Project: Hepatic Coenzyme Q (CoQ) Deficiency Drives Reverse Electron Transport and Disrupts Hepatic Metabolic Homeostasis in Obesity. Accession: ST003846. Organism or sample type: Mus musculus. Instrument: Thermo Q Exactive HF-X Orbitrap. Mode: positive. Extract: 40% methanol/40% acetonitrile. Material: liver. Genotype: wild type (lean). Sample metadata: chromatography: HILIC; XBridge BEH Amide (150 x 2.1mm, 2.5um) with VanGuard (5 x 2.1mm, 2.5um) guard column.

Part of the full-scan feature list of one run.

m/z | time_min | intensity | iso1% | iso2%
300.202 | 6.20 | 7.5e5 | 12 | -
89.060 | 6.20 | 2.3e5 | 5 | 8
132.077 | 6.22 | 1.7e7 | 5 | -
195.123 | 6.22 | 2.5e6 | 9 | 1
239.149 | 6.22 | 2.5e6 | 10 | -
200.023 | 6.22 | 1.2e6 | - | -
98.976 | 6.22 | 1.1e6 | - | -
283.175 | 6.22 | 8.8e5 | 12 | -
90.056 | 6.22 | 6.9e5 | - | -
151.097 | 6.22 | 4.8e5 | 6 | -
170.033 | 6.22 | 4.4e5 | 4 | 9
256.175 | 6.22 | 3.4e5 | 11 | -
141.005 | 6.22 | 3.2e5 | - | -
133.086 | 6.22 | 2.5e5 | - | -
199.001 | 6.22 | 2.4e5 | 8 | 40
144.982 | 6.24 | 7.4e6 | - | -
103.956 | 6.24 | 1.3e6 | 2 | 47
123.056 | 6.24 | 6.9e5 | 5 | -
255.098 | 6.24 | 3.6e5 | 11 | -
179.035 | 6.26 | 2.3e6 | 3 | 46
162.009 | 6.26 | 8.7e5 | - | -
265.112 | 6.26 | 4.2e5 | 13 | 4
164.007 | 6.26 | 3.9e5 | - | -
176.041 | 6.28 | 6.5e5 | - | -
154.059 | 6.28 | 4.8e5 | - | -
136.048 | 6.28 | 4.4e5 | - | -
268.999 | 6.30 | 3.2e7 | 6 | 1
104.993 | 6.30 | 3.2e7 | 2 | -
186.996 | 6.30 | 2.6e7 | 4 | 1
128.954 | 6.30 | 8.2e6 | 1 | 1
351.002 | 6.30 | 7.6e6 | 8 | -
433.005 | 6.30 | 5.8e6 | 10 | -
292.960 | 6.30 | 3.3e6 | 4 | -
515.008 | 6.30 | 3.0e6 | - | -
226.988 | 6.30 | 3.0e6 | 4 | 19
262.982 | 6.30 | 2.4e6 | 6 | 1
344.985 | 6.30 | 1.6e6 | 9 | 2
374.963 | 6.30 | 1.5e6 | - | -
456.966 | 6.30 | 1.2e6 | - | -
597.011 | 6.30 | 1.2e6 | - | -
538.969 | 6.30 | 1.0e6 | - | -
349.183 | 6.30 | 8.0e5 | 18 | -
284.972 | 6.30 | 6.1e5 | 5 | 6
250.949 | 6.30 | 5.6e5 | - | -
508.991 | 6.30 | 3.8e5 | - | -
332.952 | 6.30 | 3.6e5 | - | -
202.969 | 6.30 | 3.0e5 | - | -
302.974 | 6.30 | 2.8e5 | 8 | 56
398.924 | 6.30 | 2.4e5 | - | -
316.921 | 6.30 | 2.4e5 | - | -
480.927 | 6.30 | 2.3e5 | - | -
590.994 | 6.30 | 2.2e5 | - | -
261.131 | 6.32 | 4.5e6 | 10 | 1
173.079 | 6.32 | 2.6e6 | 6 | 1
305.157 | 6.32 | 2.4e6 | 13 | 1
180.979 | 6.32 | 1.8e6 | 5 | -
298.025 | 6.32 | 1.4e6 | - | -
426.988 | 6.32 | 7.1e5 | 12 | -
222.005 | 6.32 | 3.2e5 | - | -
134.019 | 6.34 | 3.1e6 | 3 | -
216.022 | 6.34 | 3.9e5 | - | -
198.989 | 6.34 | 3.0e5 | - | -
217.105 | 6.37 | 6.8e6 | 9 | -
90.056 | 6.37 | 1.3e6 | 3 | -
179.035 | 6.37 | 9.0e5 | - | -
181.033 | 6.37 | 4.5e5 | - | -
234.918 | 6.37 | 3.0e5 | - | -
132.077 | 6.39 | 3.4e5 | - | -
162.113 | 6.43 | 7.5e7 | 9 | 1
184.095 | 6.43 | 2.5e6 | 7 | -
125.021 | 6.43 | 3.0e5 | - | -
163.110 | 6.43 | 2.7e5 | - | -
118.087 | 6.57 | 5.5e6 | 6 | -
100.076 | 6.57 | 8.3e5 | 5 | -
87.045 | 6.59 | 3.9e5 | - | -
158.013 | 6.62 | 1.2e6 | - | -
132.066 | 6.62 | 4.1e5 | 5 | -
132.102 | 6.66 | 5.2e5 | 6 | -
173.079 | 6.68 | 2.3e6 | 6 | -
90.056 | 6.75 | 2.0e6 | 3 | -
217.130 | 6.78 | 3.9e5 | 9 | -
88.076 | 6.84 | 5.6e5 | - | -
241.030 | 6.84 | 4.1e5 | 6 | -
137.108 | 6.84 | 2.7e5 | 9 | -
219.048 | 6.84 | 2.4e5 | - | -
365.106 | 6.87 | 6.5e6 | 13 | 2
381.079 | 6.87 | 1.1e6 | 12 | 6
122.082 | 6.87 | 7.4e5 | 4 | -
360.150 | 6.87 | 4.1e5 | 11 | -
325.113 | 6.87 | 2.2e5 | 12 | -
76.040 | 6.89 | 8.4e5 | - | -
406.132 | 6.91 | 2.9e5 | 12 | -
144.982 | 6.93 | 1.4e7 | 4 | 46
121.967 | 6.93 | 1.4e6 | - | -
233.915 | 6.93 | 1.2e6 | - | -
186.009 | 6.93 | 1.1e6 | - | -
120.066 | 6.93 | 9.2e5 | 4 | -
123.965 | 6.93 | 6.2e5 | - | -
131.962 | 6.95 | 3.0e5 | 4 | 49
235.913 | 6.97 | 1.1e6 | - | -
